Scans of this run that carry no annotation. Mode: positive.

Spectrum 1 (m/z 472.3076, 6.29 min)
strong (>30%): 472.3123
medium (5-30%): 233.0484 244.1998 307.0975 354.2237 363.1821 396.9966 409.2839 419.2231 429.9344

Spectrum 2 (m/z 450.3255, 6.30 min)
strong (>30%): 138.0229 450.3251
medium (5-30%): 198.0479 323.0549 336.1589
weak (<5%): 105.0352 140.0212 169.0194 172.1759 421.1281

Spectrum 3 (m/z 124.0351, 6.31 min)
strong (>30%): 88.0235

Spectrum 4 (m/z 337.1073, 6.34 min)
strong (>30%): 337.1052
medium (5-30%): 142.0812 204.9141 227.0578 255.0527 275.0193 294.8630 301.0846 312.1734 335.2235

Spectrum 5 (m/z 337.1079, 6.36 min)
strong (>30%): 337.1032
medium (5-30%): 84.9571 134.9914 165.1128 169.1975 174.8995 210.9130 312.0387 329.1909 331.2222

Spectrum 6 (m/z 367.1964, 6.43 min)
strong (>30%): 367.1946
medium (5-30%): 365.1429
weak (<5%): 133.1047 145.0381 260.0775 267.0917 269.1101 289.1107 311.3015 329.2296

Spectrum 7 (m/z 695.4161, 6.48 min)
strong (>30%): 367.1937 695.4125
medium (5-30%): 368.2029 460.2500 612.3243 641.3447
weak (<5%): 340.2564 357.3505 597.2932 692.4640

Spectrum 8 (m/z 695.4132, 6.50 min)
strong (>30%): 367.1972 695.4150
medium (5-30%): 184.0754 220.1234 337.1158 339.2231 368.2027 369.2005 373.2058 641.3344

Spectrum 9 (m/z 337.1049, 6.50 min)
strong (>30%): 337.1100
medium (5-30%): 109.9893 207.0702 249.8351 257.0197 313.9740 314.8604 316.0956 319.2775 326.1988

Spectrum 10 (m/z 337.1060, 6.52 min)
strong (>30%): 337.1014
medium (5-30%): 198.9899 199.0300 290.8852 294.9787 297.0132 300.8544 313.2117 318.1001 324.0298

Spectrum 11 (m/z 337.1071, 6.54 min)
strong (>30%): 337.1055
medium (5-30%): 164.0746 182.0083 184.8911 231.0703 259.0871 267.1229 269.2462 294.9165 297.1371

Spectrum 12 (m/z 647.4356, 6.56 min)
strong (>30%): 343.1986 361.2080
medium (5-30%): 344.1987 362.2125 384.2292 647.4293
weak (<5%): 324.9961 343.1335 345.2063 504.8309

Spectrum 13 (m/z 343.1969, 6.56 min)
strong (>30%): 343.1972
medium (5-30%): 137.1159 187.1452 229.0781 263.0957 282.0481 339.9739 341.2794
weak (<5%): 191.1763 304.2296

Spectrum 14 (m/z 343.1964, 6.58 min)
strong (>30%): 343.1985
medium (5-30%): 123.1210 148.9401 157.0854 179.0480 209.0909 263.0737 338.9999 341.1986 341.2642

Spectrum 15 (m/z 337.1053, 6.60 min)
strong (>30%): 337.1056
medium (5-30%): 89.0626 125.0626 136.0513 163.0490 166.0356 283.2059 335.1249 335.2216
weak (<5%): 181.0414

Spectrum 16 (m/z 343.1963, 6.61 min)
strong (>30%): 343.1987
medium (5-30%): 85.1015 154.8860 222.9433 225.1944 235.1651 275.1128 287.1947 340.1730 341.1667

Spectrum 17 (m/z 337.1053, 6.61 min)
strong (>30%): 337.1063
medium (5-30%): 115.0352 238.9168 264.0023 278.9320 301.1383 318.2249 323.9768 327.0238 331.2173

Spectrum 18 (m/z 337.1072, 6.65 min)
strong (>30%): 337.1075
medium (5-30%): 95.0858 189.0101 227.0275 245.0027 295.0039 307.8947 309.1175 319.1935 335.1207

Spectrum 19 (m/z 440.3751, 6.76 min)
strong (>30%): 128.0697 440.3767
medium (5-30%): 115.1577 142.0911 155.0130 205.1033 339.2253 369.1940 394.3686 410.2406

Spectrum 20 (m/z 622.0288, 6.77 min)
strong (>30%): 622.0295
medium (5-30%): 243.9402 285.9565 313.1323 349.9743 413.9722 476.0012 477.9837 540.0084 558.0124

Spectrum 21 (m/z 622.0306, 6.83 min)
strong (>30%): 622.0289
medium (5-30%): 81.0379 229.9155 248.9204 302.2690 351.9602 477.9991 478.3297 540.0049 619.2968

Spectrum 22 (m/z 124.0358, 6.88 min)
strong (>30%): 80.0456 90.0391 91.0262 106.0282

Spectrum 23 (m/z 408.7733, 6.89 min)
strong (>30%): 331.2175
medium (5-30%): 112.9385 245.1594 311.1652 321.2166 331.2639 395.7745 396.2753 396.7697 405.2833

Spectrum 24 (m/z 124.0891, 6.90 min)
strong (>30%): 123.0552
medium (5-30%): 124.0576 124.0878
weak (<5%): 123.9639

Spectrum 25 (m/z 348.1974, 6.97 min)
strong (>30%): 219.1769 348.1992
medium (5-30%): 263.1281 335.1534
weak (<5%): 127.0104 203.1431 204.1417 220.1880 259.1739 309.1438

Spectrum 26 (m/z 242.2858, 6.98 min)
strong (>30%): 242.2828
medium (5-30%): 85.1041 145.0999 152.9819 203.0756 217.9328 218.9021 225.1367 225.9587 233.9064

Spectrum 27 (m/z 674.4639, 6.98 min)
strong (>30%): 163.1134 219.1757 267.1243 323.1873 433.1870 545.3130 674.4555
medium (5-30%): 379.2523 527.3055 601.3748

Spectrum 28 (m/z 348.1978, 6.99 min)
strong (>30%): 219.1773 335.1518 348.1972
medium (5-30%): 174.1029 203.1434 211.0568 250.1522 281.1398 291.1286 337.1529

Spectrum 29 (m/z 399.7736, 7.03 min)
strong (>30%): 86.0986 311.1924 313.2132 331.1664 331.2129 339.2200 340.2238 347.9661 349.6754 357.2308

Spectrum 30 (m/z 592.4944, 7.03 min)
strong (>30%): 298.3152 592.4948
medium (5-30%): 181.0544 209.0862 221.1257 348.2001 348.6983 359.9932 546.4919 552.4818

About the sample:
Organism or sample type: Mus musculus
Instrument: Bruker impact HD (Q-TOF)
Preparation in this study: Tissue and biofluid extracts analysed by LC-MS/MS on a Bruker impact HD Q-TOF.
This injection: material: fetal brain; treatment: saline (vehicle control); time: embryonic day 17.5
Data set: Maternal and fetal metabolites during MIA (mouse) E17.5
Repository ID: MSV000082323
